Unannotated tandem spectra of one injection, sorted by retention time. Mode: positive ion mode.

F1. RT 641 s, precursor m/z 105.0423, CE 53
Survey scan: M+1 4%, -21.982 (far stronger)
60.0447: 100; 92.0034: 83; 83.9549: 61; 59.4005: 50

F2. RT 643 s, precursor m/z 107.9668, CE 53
63.0000: 100; 88.4480: 78; 58.7335: 67; 82.7747: 65; 61.5617: 65; 67.3204: 57; 85.8747: 56

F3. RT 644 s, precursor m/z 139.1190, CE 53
92.1104: 100; 121.0401: 44; 78.0906: 22

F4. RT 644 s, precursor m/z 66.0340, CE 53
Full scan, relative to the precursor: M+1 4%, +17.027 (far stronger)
66.0341: 100; 53.0026: 4; 51.2818: 2

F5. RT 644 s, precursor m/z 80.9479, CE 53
54.0343: 100; 53.9979: 40

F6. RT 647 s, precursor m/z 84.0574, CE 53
65.1401: 100; 51.7919: 90

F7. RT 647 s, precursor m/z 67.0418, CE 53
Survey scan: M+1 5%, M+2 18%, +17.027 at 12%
63.3830: 100

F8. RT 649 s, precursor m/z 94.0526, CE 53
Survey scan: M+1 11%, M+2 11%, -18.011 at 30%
94.0529: 100; 53.0266: 58; 52.0185: 58; 62.4273: 52; 71.6645: 44; 59.3669: 43

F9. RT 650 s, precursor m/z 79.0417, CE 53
52.0186: 100; 79.0417: 14; 60.1676: 4; 58.1049: 4; 50.7849: 4; 64.5348: 4; 52.4468: 4; 55.2889: 4

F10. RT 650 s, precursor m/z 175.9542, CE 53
81.6653: 100; 76.9503: 95; 67.5655: 87; 167.2686: 87; 52.6313: 82

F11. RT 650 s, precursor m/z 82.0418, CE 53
55.0376: 100; 71.8616: 41; 53.3488: 37; 61.6994: 32

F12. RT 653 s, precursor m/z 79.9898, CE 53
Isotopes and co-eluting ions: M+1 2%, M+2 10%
53.0265: 100; 60.5806: 96

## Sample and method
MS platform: Thermo Q Exactive Orbitrap
Study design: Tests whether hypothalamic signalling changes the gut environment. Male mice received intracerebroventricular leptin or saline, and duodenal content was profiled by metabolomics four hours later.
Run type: blank
Title: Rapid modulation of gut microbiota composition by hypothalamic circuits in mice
